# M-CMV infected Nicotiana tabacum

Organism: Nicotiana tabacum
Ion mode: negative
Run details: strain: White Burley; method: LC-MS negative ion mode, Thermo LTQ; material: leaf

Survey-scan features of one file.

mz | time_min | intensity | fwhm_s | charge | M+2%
623.3 | 3.59 | 1.1e3 | 2 | - | -
415.3 | 3.59 | 9.5e2 | 8 | - | -
522.3 | 3.59 | 9.1e2 | 3 | - | -
298.3 | 3.59 | 8.4e2 | 5 | - | -
731.1 | 3.59 | 7.2e2 | 7 | - | -
350.6 | 3.59 | 5.8e2 | 7 | - | -
615.3 | 3.59 | 5.7e2 | 14 | - | -
608.4 | 3.60 | 1.3e3 | 2 | 1 | -
851.3 | 3.60 | 1.0e3 | 5 | 1 | -
356.4 | 3.60 | 9.0e2 | 10 | - | -
535.3 | 3.60 | 8.4e2 | 6 | - | -
272.3 | 3.60 | 6.0e2 | 11 | - | -
536.3 | 3.60 | 5.2e2 | 9 | - | -
422.1 | 3.61 | 4.6e3 | 2 | 1 | -
424.2 | 3.61 | 1.6e3 | 2 | - | -
983.3 | 3.62 | 1.5e3 | 4 | - | -
517.3 | 3.62 | 8.6e2 | 3 | - | -
224.3 | 3.62 | 8.3e2 | 12 | - | -
469.2 | 3.62 | 5.5e2 | 15 | - | -
804.4 | 3.62 | 5.2e2 | 2 | - | -
579.2 | 3.62 | 8.8e2 | 7 | 1 | -
388.9 | 3.62 | 7.3e2 | 4 | - | -
789.2 | 3.62 | 6.2e2 | 2 | - | -
491.4 | 3.63 | 1.0e3 | 9 | - | -
479.2 | 3.63 | 9.0e2 | 3 | - | -
493.3 | 3.63 | 8.2e2 | 3 | - | -
266.4 | 3.63 | 6.9e2 | 7 | - | -
551.3 | 3.63 | 5.6e2 | 7 | - | -
566.5 | 3.63 | 5.5e2 | 3 | - | -
228.3 | 3.64 | 4.6e3 | 3 | - | -
457.0 | 3.64 | 1.6e3 | 1 | - | -
453.3 | 3.64 | 1.0e3 | 3 | - | -
454.4 | 3.64 | 7.5e2 | 5 | - | -
495.1 | 3.64 | 7.5e2 | 2 | - | -
984.4 | 3.64 | 7.4e2 | 8 | - | -
543.3 | 3.64 | 7.4e2 | 2 | - | -
204.2 | 3.64 | 6.0e2 | 3 | - | -
444.4 | 3.65 | 3.8e3 | 2 | 1 | -
514.5 | 3.65 | 1.9e3 | 3 | 1 | -
513.2 | 3.65 | 1.6e3 | 2 | - | -
371.3 | 3.65 | 1.5e3 | 3 | - | -
379.2 | 3.65 | 1.2e3 | 2 | - | -
451.4 | 3.65 | 9.5e2 | 3 | - | -
329.4 | 3.65 | 8.2e2 | 3 | - | -
393.3 | 3.65 | 7.2e2 | 3 | - | -
488.6 | 3.65 | 6.8e2 | 6 | - | -
466.4 | 3.65 | 6.5e2 | 10 | - | -
523.2 | 3.65 | 6.3e2 | 15 | - | -
601.2 | 3.65 | 6.0e2 | 6 | - | -
469.5 | 3.65 | 5.5e2 | 4 | - | -
410.2 | 3.65 | 5.4e2 | 6 | - | -
461.4 | 3.66 | 3.6e3 | 2 | 1 | -
471.3 | 3.66 | 1.3e3 | 4 | - | -
742.4 | 3.66 | 1.1e3 | 5 | 1 | -
487.5 | 3.66 | 1.0e3 | 3 | - | -
468.4 | 3.66 | 9.6e2 | 3 | - | -
445.3 | 3.66 | 8.4e2 | 4 | - | -
842.4 | 3.66 | 7.1e2 | 4 | - | -
542.7 | 3.66 | 6.7e2 | 4 | - | -
865.2 | 3.66 | 6.6e2 | 5 | - | -
747.2 | 3.66 | 5.1e2 | 5 | - | -
843.2 | 3.67 | 4.7e3 | 3 | 1 | 15
483.3 | 3.67 | 1.4e3 | 3 | - | -
212.1 | 3.67 | 8.9e2 | 47 | - | -
542.3 | 3.67 | 8.1e2 | 7 | - | -
334.5 | 3.67 | 6.6e2 | 15 | - | -
883.8 | 3.67 | 6.5e2 | 5 | - | -
597.5 | 3.67 | 5.5e2 | 5 | - | -
705.3 | 3.67 | 5.2e2 | 4 | - | -
598.1 | 3.67 | 1.0e3 | 4 | 1 | -
407.3 | 3.67 | 8.0e2 | 5 | - | -
850.5 | 3.67 | 5.5e2 | 4 | - | -
698.4 | 3.68 | 3.5e3 | 4 | 1 | 17
324.1 | 3.68 | 2.6e3 | 2 | - | -
446.4 | 3.68 | 2.4e3 | 2 | - | -
254.5 | 3.68 | 2.0e3 | 20 | - | -
349.3 | 3.68 | 1.9e3 | 3 | - | -
603.1 | 3.68 | 1.8e3 | 2 | 1 | -
289.2 | 3.68 | 1.6e3 | 3 | - | -
116.1 | 3.68 | 1.3e3 | 70 | - | -
326.1 | 3.68 | 1.2e3 | 2 | - | -
258.4 | 3.68 | 1.0e3 | 2 | - | -
499.3 | 3.68 | 9.9e2 | 3 | - | -
350.3 | 3.68 | 9.7e2 | 3 | - | -
351.2 | 3.68 | 8.2e2 | 9 | - | -
376.3 | 3.68 | 7.3e2 | 4 | - | -
559.3 | 3.68 | 6.2e2 | 6 | - | -
380.3 | 3.68 | 5.8e2 | 11 | - | -
627.1 | 3.68 | 5.3e2 | 3 | - | -
370.3 | 3.68 | 5.1e2 | 5 | - | -
221.1 | 3.69 | 3.2e3 | 3 | - | -
720.4 | 3.69 | 1.3e3 | 3 | 1 | -
837.4 | 3.69 | 1.1e3 | 3 | 1 | -
348.5 | 3.69 | 9.5e2 | 6 | - | -
392.2 | 3.69 | 9.0e2 | 4 | - | -
688.2 | 3.69 | 8.9e2 | 2 | - | -
602.3 | 3.69 | 7.3e2 | 3 | - | -
395.2 | 3.69 | 6.9e2 | 4 | - | -
400.4 | 3.69 | 6.8e2 | 8 | - | -
420.3 | 3.69 | 6.1e2 | 4 | - | -
